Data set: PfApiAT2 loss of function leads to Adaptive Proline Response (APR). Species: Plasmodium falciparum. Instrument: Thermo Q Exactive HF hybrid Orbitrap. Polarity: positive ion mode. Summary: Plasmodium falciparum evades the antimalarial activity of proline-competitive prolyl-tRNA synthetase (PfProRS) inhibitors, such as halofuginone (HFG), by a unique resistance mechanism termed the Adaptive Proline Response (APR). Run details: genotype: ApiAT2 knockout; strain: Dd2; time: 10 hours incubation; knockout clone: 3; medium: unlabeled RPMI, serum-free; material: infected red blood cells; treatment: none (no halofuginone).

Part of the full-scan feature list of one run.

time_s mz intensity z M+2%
109 265.003 9.9e5 - -
109 398.241 7.9e5 - -
109 381.350 6.4e5 - -
109 375.216 6.4e5 - -
109 372.360 6.0e5 - -
109 200.972 5.3e5 - -
109 359.159 5.2e5 - -
109 616.175 4.8e5 1 -
109 384.370 4.3e5 - -
109 615.424 3.4e5 - -
109 163.148 3.1e5 - -
109 502.243 2.8e5 - -
109 215.179 2.8e5 - -
109 421.317 3.6e6 1 6
109 462.202 2.7e6 1 4
109 393.285 1.8e6 - -
109 376.259 1.5e6 1 -
109 291.101 8.6e5 - -
109 409.331 3.6e5 - -
110 277.128 1.3e6 - -
110 632.451 1.2e6 1 -
110 387.325 7.6e5 1 -
110 417.336 7.4e5 1 -
110 327.133 4.9e5 - -
110 394.289 4.3e5 - -
110 418.222 4.0e5 - -
110 659.329 3.6e5 - -
110 449.148 2.1e6 1 -
110 157.049 6.1e5 - -
110 550.269 5.8e5 - -
110 522.239 4.9e5 1 -
110 674.643 8.2e5 1 -
110 671.270 3.4e5 1 -
110 227.200 2.9e5 - -
110 311.138 2.9e5 - -
111 676.658 3.4e5 1 -
111 329.149 1.6e6 1 -
111 670.610 1.2e6 1 -
111 203.091 8.6e5 - -
111 563.264 8.0e5 1 -
111 655.275 7.5e5 1 -
111 279.112 7.4e5 - -
111 656.633 6.2e5 1 -
111 672.629 6.0e5 1 -
111 654.373 5.1e5 - -
111 419.180 5.1e5 - -
111 522.222 4.7e5 1 -
111 72.069 4.6e5 - -
111 687.300 4.4e5 1 -
111 654.618 4.3e5 1 -
111 70.067 3.3e5 - -
111 355.128 2.7e5 - -
111 387.154 7.1e5 1 -
111 71.845 4.4e5 - -
111 616.602 4.1e5 1 -
111 635.616 2.7e5 - -
112 629.605 3.7e6 - -
112 211.109 3.4e6 1 -
112 98.984 2.0e6 - -
112 405.165 5.5e5 1 -
112 625.264 4.9e5 - -
112 634.612 4.8e5 - -
113 620.597 2.3e6 1 14
113 602.587 1.7e6 1 11
113 668.594 1.5e6 1 -
113 155.047 1.4e6 - -
113 597.270 1.4e6 1 -
113 644.597 1.3e6 1 -
113 626.587 9.4e5 1 -
113 174.149 4.0e5 - -
113 642.577 3.5e5 1 -
113 657.254 3.2e5 1 -
113 369.181 2.8e5 - -
113 432.191 1.9e6 1 -
113 508.207 1.6e6 - -
113 454.171 1.1e6 1 -
113 496.244 5.3e5 1 -
113 600.571 4.2e5 1 -
113 448.186 2.7e5 - -
113 663.242 8.6e5 - -
113 618.581 5.9e5 1 -
113 124.087 3.9e6 - -
113 178.086 1.3e6 1 -
113 210.112 7.0e5 - -
113 592.566 3.8e5 1 -
114 641.260 4.0e6 1 8
114 509.211 5.5e5 - -
114 319.284 3.3e5 - -
114 574.555 3.2e5 - -
114 657.289 3.1e5 - -
114 297.123 3.0e5 - -
114 301.118 3.0e5 - -
114 269.211 2.7e5 - -
114 700.367 1.4e6 1 12
114 612.252 7.5e5 - -
114 633.231 3.8e5 1 -
114 510.224 3.7e5 - -
114 664.245 3.4e5 - -
114 566.550 1.1e6 1 -
114 564.534 9.9e5 1 -
114 546.524 8.3e5 1 -
114 534.342 5.4e5 1 -
114 373.139 5.4e5 1 -
114 568.566 4.5e5 1 -
114 269.128 1.6e6 1 -
114 325.118 6.5e5 1 -
114 493.217 5.1e5 - -
114 289.273 4.8e5 - -
114 476.192 3.9e5 - -
114 305.268 3.3e5 - -
114 347.159 2.9e5 - -
114 558.485 2.9e5 - -
115 560.501 6.7e5 1 -
115 389.170 4.3e5 - -
115 303.289 2.9e5 - -
115 520.327 8.8e5 1 -
115 146.060 6.9e5 - -
115 357.143 5.0e5 - -
115 538.519 3.9e6 1 -
115 520.508 3.9e6 1 8
115 518.493 1.7e6 1 -
115 536.503 1.6e6 1 -
115 399.250 1.1e6 1 -
115 540.536 8.0e5 1 -
115 446.253 7.2e5 1 -
115 506.493 4.7e5 - -
115 556.441 3.6e5 - -
115 507.496 2.7e5 - -
116 473.264 8.4e5 - -
116 366.372 1.3e6 1 -
116 147.065 5.9e5 - -
116 488.300 3.9e5 1 -
116 459.249 3.8e5 - -
116 129.055 3.6e5 - -
116 279.122 3.1e5 - -
116 453.167 3.8e6 - -
116 397.200 2.5e6 1 -
116 295.117 2.3e6 1 -
116 107.086 1.3e6 - -
116 510.487 8.8e5 1 -
116 474.257 7.9e5 - -
116 103.801 5.2e5 - -
116 524.504 4.1e5 - -
116 276.261 2.8e5 - -
116 239.127 2.7e5 - -
116 133.065 7.6e5 - -
116 292.284 4.5e5 - -
117 492.477 9.5e5 1 -
117 340.357 1.4e6 1 -
117 275.257 1.3e6 - -
117 136.021 6.5e5 - -
117 254.211 4.5e5 - -
117 107.070 4.1e5 - -
117 322.318 3.4e5 - -
117 360.323 1.8e6 1 -
117 214.085 3.6e5 - -
117 256.227 3.5e5 - -
118 208.169 2.2e6 1 -
118 209.153 2.0e6 1 -
118 611.249 1.9e6 - -
118 299.138 1.8e6 1 -
118 409.174 1.3e6 1 -
118 211.169 1.2e6 1 -
118 321.314 1.2e6 - -
118 408.308 1.2e6 1 -
118 173.132 1.1e6 1 -
118 193.159 1.1e6 1 -
118 175.148 7.9e5 - -
118 431.384 7.7e5 1 -
118 245.174 7.3e5 1 -
118 181.158 5.7e5 - -
118 522.223 4.9e5 1 -
118 227.164 4.5e5 - -
118 250.177 4.3e5 - -
118 546.200 4.2e5 - -
118 84.584 4.2e5 - -
118 272.222 4.0e5 - -
118 724.525 3.9e5 - -
118 356.279 3.4e5 - -
118 221.175 2.7e5 - -
118 191.143 1.2e6 1 -
118 163.148 5.6e5 - -
118 237.185 4.9e5 - -
118 239.164 2.8e5 - -
118 261.242 3.5e5 - -
118 120.056 1.1e6 - -
118 191.179 2.8e5 - -
119 310.310 2.3e6 1 -
119 247.226 8.8e5 1 -
119 542.250 8.1e5 1 -
119 312.325 5.8e5 - -
119 86.096 3.1e5 - -
119 367.335 1.1e6 1 -
119 432.249 3.5e5 - -
119 478.197 1.2e6 1 -
119 614.331 4.1e5 1 -
119 419.144 3.7e5 - -
120 271.107 3.5e5 - -
120 524.238 3.1e5 - -
120 144.982 2.8e5 - -
